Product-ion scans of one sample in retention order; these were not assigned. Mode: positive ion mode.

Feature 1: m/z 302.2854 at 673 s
+ ≤ 5 % | 75.046 89.117 97.109 99.124 101.122 111.126 115.125 116.131 117.140 122.164 129.060 141.128 155.162 157.130 159.144 184.221 189.187 207.167 219.258 220.188 258.294 273.329
++ 5–20 % | 103.105 150.120 158.160 173.132 176.196 228.227 246.255
+++ 20–50 % | 104.089 131.139 183.132 202.147
++++ > 50 % | 132.113 201.168 285.272

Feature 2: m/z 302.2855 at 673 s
+ ≤ 5 % | 75.062 101.139 102.135 113.150 116.092 122.120 127.153 129.161 130.163 157.192 159.106 184.168 189.161 207.191 219.109 220.210 225.180 240.300 258.298
++ 5–20 % | 103.104 150.117 158.144 173.138 176.174 183.156 228.231 246.268
+++ 20–50 % | 104.091 131.122 202.146 285.230
++++ > 50 % | 132.090 201.155

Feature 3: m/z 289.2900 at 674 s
++ 5–20 % | 131.104 203.232 219.237 247.265 256.289
+++ 20–50 % | 209.212 275.137
++++ > 50 % | 242.253 243.252 246.258 257.224

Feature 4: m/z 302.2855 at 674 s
+ ≤ 5 % | 75.075 90.109 97.064 99.116 101.035 102.109 116.121 122.069 127.150 129.099 141.065 155.150 159.102 170.178 184.072 207.164 219.162 220.163 240.294 258.232 285.820
++ 5–20 % | 103.109 150.111 158.125 173.120 176.135 183.143 228.165 246.218 284.333
+++ 20–50 % | 104.091 131.108 202.132 285.219
++++ > 50 % | 132.070 201.144

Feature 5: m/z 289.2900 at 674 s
+ ≤ 5 % | 108.018 136.130 191.195 229.268 260.275 263.236
++ 5–20 % | 119.129 161.082 183.212 188.204 189.187 201.192 206.254 243.205 246.135 257.130 272.266
++++ > 50 % | 89.106

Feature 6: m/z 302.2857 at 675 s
+ ≤ 5 % | 90.090 99.114 115.122 122.109 129.144 139.116 141.118 155.117 157.096 159.142 170.217 184.217 219.154 220.196 225.241 258.295 285.915
++ 5–20 % | 103.104 131.130 150.130 158.159 173.169 176.147 228.247 246.243
+++ 20–50 % | 104.100 183.171 202.173 285.261
++++ > 50 % | 132.120 201.177

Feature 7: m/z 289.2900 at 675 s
+ ≤ 5 % | 97.134 117.136 131.151 137.066 140.071 145.157 157.197 163.203 173.190 174.113 189.206 213.130 215.257 223.020 225.230 243.121 246.209 259.189 261.290 273.024 275.254
++ 5–20 % | 118.150 227.185 257.203
++++ > 50 % | 107.143

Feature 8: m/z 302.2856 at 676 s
+ ≤ 5 % | 90.117 99.111 113.142 129.090 130.163 159.144 207.234 219.182 220.194 240.227 258.287
++ 5–20 % | 103.137 150.129 155.140 158.164 173.148 176.178 228.244 246.280
+++ 20–50 % | 104.119 131.150 183.165 202.166 285.287
++++ > 50 % | 132.120 201.162

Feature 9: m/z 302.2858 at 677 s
+ ≤ 5 % | 89.103 90.086 101.092 113.141 115.118 127.128 129.095 130.175 141.107 145.168 155.160 157.142 159.169 170.187 184.184 189.237 207.120 219.179 220.168 225.220 258.242 269.965
++ 5–20 % | 103.128 150.126 158.157 173.138 176.142 228.233 246.296
+++ 20–50 % | 104.133 131.135 183.151 202.151 285.249
++++ > 50 % | 132.109 201.152

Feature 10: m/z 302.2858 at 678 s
+ ≤ 5 % | 75.099 89.011 90.040 99.127 101.065 111.147 115.093 122.116 127.166 129.081 141.123 145.103 157.094 159.087 165.167 184.149 207.145 219.123 220.179 258.264
++ 5–20 % | 103.090 131.093 150.085 155.092 158.121 173.184 176.109 228.194 246.230 284.352
+++ 20–50 % | 104.085 183.128 202.109 285.243
++++ > 50 % | 132.089 201.137

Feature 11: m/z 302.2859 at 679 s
+ ≤ 5 % | 89.094 90.072 99.125 101.069 113.108 115.123 116.134 122.154 127.123 129.140 141.072 155.200 157.150 159.133 170.218 184.148 207.225 219.224 220.199 225.279 240.255 258.317
++ 5–20 % | 103.127 150.116 158.155 173.157 176.127 228.261 246.289
+++ 20–50 % | 104.119 131.128 183.164 202.174 285.290
++++ > 50 % | 132.111 201.180

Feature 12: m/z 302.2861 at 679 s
+ ≤ 5 % | 90.120 101.123 115.146 122.094 129.142 141.144 155.158 159.155 184.156 207.195 214.259 219.167 258.304
++ 5–20 % | 103.129 150.150 158.182 173.187 176.173 220.229 228.263 285.256
+++ 20–50 % | 104.131 131.170 183.193 202.182
++++ > 50 % | 132.130 201.169

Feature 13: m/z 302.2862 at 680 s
+ ≤ 5 % | 90.109 115.091 116.124 122.109 141.133 157.206 159.185 184.168 207.184 219.156 220.196 258.276
++ 5–20 % | 103.099 150.102 155.187 158.146 173.163 176.166 228.232 246.277 284.314 285.290
+++ 20–50 % | 104.124 131.168 183.188 202.168
++++ > 50 % | 132.117 201.155

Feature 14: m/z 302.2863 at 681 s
+ ≤ 5 % | 75.027 89.106 90.089 101.135 111.120 115.072 116.100 122.104 127.112 129.087 155.132 157.114 159.139 170.165 184.125 213.244 219.115 220.169 240.274 258.218 270.266
++ 5–20 % | 103.103 141.088 150.095 158.102 173.098 176.124 228.213 246.241 285.234
+++ 20–50 % | 104.082 131.109 183.108 202.118
++++ > 50 % | 132.080 201.158

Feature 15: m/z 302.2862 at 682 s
+ ≤ 5 % | 75.070 99.137 115.107 116.106 122.124 127.068 129.156 130.166 141.050 144.917 155.149 157.121 159.185 164.067 170.220 214.220 219.136 220.169 240.272 258.270 270.235
++ 5–20 % | 103.085 150.173 158.125 173.124 176.134 183.145 228.220 246.247 284.314 285.224
+++ 20–50 % | 104.084 131.102 202.106
++++ > 50 % | 132.095 201.112

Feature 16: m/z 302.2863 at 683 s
+ ≤ 5 % | 75.067 90.065 97.110 101.096 115.085 122.089 129.113 130.125 141.165 155.136 157.177 170.215 184.183 215.189 219.192 220.183 245.148 256.226 258.236 270.318 271.214 274.173 285.276
++ 5–20 % | 103.115 150.103 158.147 173.132 176.151 183.129 228.212 246.267
+++ 20–50 % | 104.109 131.121 202.132
++++ > 50 % | 132.106 201.162

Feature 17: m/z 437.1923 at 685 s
+ ≤ 5 % | 159.153 229.212 231.196 243.212 259.140 304.201 377.294 378.269 379.274 391.211 401.348 409.223 420.233
++ 5–20 % | 405.159 407.334 419.338
++++ > 50 % | 303.201

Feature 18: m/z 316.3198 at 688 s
+ ≤ 5 % | 118.159 134.157 176.229 248.286 256.311 257.294 258.230 259.299 260.265 269.221 274.197 275.270 280.311 281.229 285.255 286.039 287.284 288.294 289.219 301.300
++ 5–20 % | 146.124 158.179 216.184 228.282 270.227 271.209 273.267 284.260
+++ 20–50 % | 102.129
++++ > 50 % | 106.121

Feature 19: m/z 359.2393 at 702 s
+ ≤ 5 % | 106.121 175.164 257.266 259.114 267.255 301.212 302.315 309.241 329.194 331.211 342.348
++ 5–20 % | 167.187 285.195 303.280 314.304 315.220 323.395
+++ 20–50 % | 185.101 313.258 327.360 340.419
++++ > 50 % | 299.055 341.316

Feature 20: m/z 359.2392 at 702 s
+ ≤ 5 % | 167.147 247.206 267.106 295.224 297.301 316.388 331.096 332.227 339.135
++ 5–20 % | 269.252 285.235 289.355 300.142 315.364 329.000 342.272
+++ 20–50 % | 185.131 313.244 327.400
++++ > 50 % | 299.059

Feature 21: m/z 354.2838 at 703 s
+ ≤ 5 % | 163.080 322.272 336.393 354.280
+++ 20–50 % | 337.262
++++ > 50 % | 103.085 175.094

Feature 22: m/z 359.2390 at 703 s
+ ≤ 5 % | 286.314 297.336 300.197 309.340 330.152 331.323 339.077 343.224
++ 5–20 % | 167.106 247.127 285.179 303.270 313.168 314.366 315.336 329.290 350.187
+++ 20–50 % | 185.089 327.241
++++ > 50 % | 299.078 341.322

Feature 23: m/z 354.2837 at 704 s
+ ≤ 5 % | 119.067 163.123 322.025 335.334
++ 5–20 % | 337.326
++++ > 50 % | 103.080 175.083

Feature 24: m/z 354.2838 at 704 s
+ ≤ 5 % | 163.120 335.303
+++ 20–50 % | 337.148
++++ > 50 % | 103.124 175.083

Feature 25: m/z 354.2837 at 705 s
+ ≤ 5 % | 163.200 322.243
+++ 20–50 % | 337.343
++++ > 50 % | 103.129 175.098

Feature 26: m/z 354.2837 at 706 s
+ ≤ 5 % | 119.110 163.131 322.199
++ 5–20 % | 336.666 337.368
++++ > 50 % | 103.096 175.120

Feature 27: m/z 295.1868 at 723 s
+ ≤ 5 % | 137.156 141.022 151.117 163.164 165.107 169.154 171.179 179.161 199.081 219.030 233.912 235.208 237.257 238.239 239.207 241.205 249.223 250.315 252.172 253.213 254.177 262.286 266.150 276.335 278.919
++ 5–20 % | 223.047 251.024 259.241 263.169 264.215 265.066 267.238 280.195
++++ > 50 % | 183.015 232.878 277.277

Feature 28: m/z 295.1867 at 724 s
+ ≤ 5 % | 119.089 135.118 149.169 151.112 161.147 165.202 167.150 179.158 185.218 193.104 197.240 199.085 211.162 221.238 225.280 233.930 235.210 236.124 237.261 241.304 250.965 253.251 254.240 279.274 280.110
++ 5–20 % | 219.019 223.043 249.198 250.309 262.274 265.205 267.298
+++ 20–50 % | 263.252
++++ > 50 % | 183.067 232.892 277.318

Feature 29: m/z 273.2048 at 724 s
+ ≤ 5 % | 111.107 161.873 215.160 216.235 227.216 228.147 229.151 230.223 231.248 243.012 245.139 255.284
++ 5–20 % | 129.058 241.183
++++ > 50 % | 143.083 161.068

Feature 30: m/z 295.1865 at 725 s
+ ≤ 5 % | 147.185 151.144 161.168 165.216 179.197 185.165 193.218 219.007 221.232 223.105 234.013 235.062 237.172 239.266 245.290 247.221 249.308 250.207 252.107 253.272 259.308 266.177 268.298 281.264
++ 5–20 % | 251.054 265.121 267.301
+++ 20–50 % | 277.303
++++ > 50 % | 183.099 232.910

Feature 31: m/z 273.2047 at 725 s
+ ≤ 5 % | 111.069 215.115 217.110 227.268 228.236 229.196 230.237 243.071 255.276
++ 5–20 % | 129.099 241.122
++++ > 50 % | 143.074 161.111

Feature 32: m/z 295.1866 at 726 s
+ ≤ 5 % | 147.153 151.127 171.143 173.139 211.235 218.904 221.233 223.100 224.157 233.991 235.189 237.298 238.288 241.238 252.260 253.223 254.274 259.301 264.266 266.305 267.224 280.272 281.244
++ 5–20 % | 249.291 263.315 265.151
++++ > 50 % | 183.042 232.901

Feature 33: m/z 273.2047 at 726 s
+ ≤ 5 % | 111.131 189.240 215.127 217.057 227.141 228.131 229.271 230.179 231.168 242.254 243.160 245.059
++ 5–20 % | 129.111 241.192
++++ > 50 % | 143.034 161.048

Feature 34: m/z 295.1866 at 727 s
+ ≤ 5 % | 147.156 149.188 151.184 157.041 169.063 171.133 179.027 185.138 198.939 203.062 221.223 223.166 233.971 235.110 237.208 238.203 239.156 241.298 245.276 252.254 253.207 254.267 259.294 266.308 268.254 280.220 281.299 293.351
++ 5–20 % | 218.844 250.992 263.267 265.124 267.217
+++ 20–50 % | 277.290
++++ > 50 % | 183.060 232.871

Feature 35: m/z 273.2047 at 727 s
+ ≤ 5 % | 111.022 215.149 217.182 227.254 228.158 229.115 230.101 231.288 242.201 243.205 245.145
++ 5–20 % | 129.071 241.099
++++ > 50 % | 143.062 161.075

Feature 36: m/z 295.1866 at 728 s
+ ≤ 5 % | 140.823 143.122 157.186 161.190 163.153 164.160 171.169 177.170 199.152 203.128 211.244 213.080 218.977 235.082 239.172 241.213 254.302 259.296 267.217 280.241 281.346 283.085 286.787 293.333
++ 5–20 % | 223.070 233.965 237.280 252.285 253.313 262.265 264.223 265.152
+++ 20–50 % | 263.311 277.263
++++ > 50 % | 183.066 232.929

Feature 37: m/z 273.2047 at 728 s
+ ≤ 5 % | 111.059 215.202 216.159 217.116 227.163 228.225 229.179 230.156 231.219 240.138 242.274 243.223 245.127
++ 5–20 % | 129.099 241.268
++++ > 50 % | 143.062 161.102

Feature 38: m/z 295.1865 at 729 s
+ ≤ 5 % | 169.123 179.192 181.072 185.148 199.105 219.120 223.171 225.162 233.923 234.859 237.275 252.224 253.129 254.250 266.264 267.211 278.302 280.213 286.892
++ 5–20 % | 251.139 263.283 265.184 277.330
+++ 20–50 % | 183.057
++++ > 50 % | 232.864

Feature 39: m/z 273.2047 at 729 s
+ ≤ 5 % | 111.137 161.963 185.158 201.166 215.150 216.182 217.224 228.206 229.121 230.125 231.203 235.804 242.288 243.127 245.155 255.323
++ 5–20 % | 129.067 241.202
++++ > 50 % | 143.048 161.073

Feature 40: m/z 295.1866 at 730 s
+ ≤ 5 % | 151.190 171.215 175.205 183.929 185.134 199.146 200.126 203.100 211.218 219.025 223.044 235.175 237.129 238.228 239.215 240.246 249.299 252.094 253.055 254.294 259.298 262.325 264.217 266.177 267.271 278.198 279.221 281.285 286.814
++ 5–20 % | 233.909 251.109 263.272 265.114
+++ 20–50 % | 183.043 277.224
++++ > 50 % | 232.904

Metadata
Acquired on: LTQ Orbitrap Velos (Thermo Scientific)
Preparation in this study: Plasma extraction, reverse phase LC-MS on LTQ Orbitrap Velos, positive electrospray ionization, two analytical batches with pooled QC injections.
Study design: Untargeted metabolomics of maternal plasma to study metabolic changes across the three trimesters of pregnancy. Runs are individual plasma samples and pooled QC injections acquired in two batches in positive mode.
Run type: pooled QC
Dataset: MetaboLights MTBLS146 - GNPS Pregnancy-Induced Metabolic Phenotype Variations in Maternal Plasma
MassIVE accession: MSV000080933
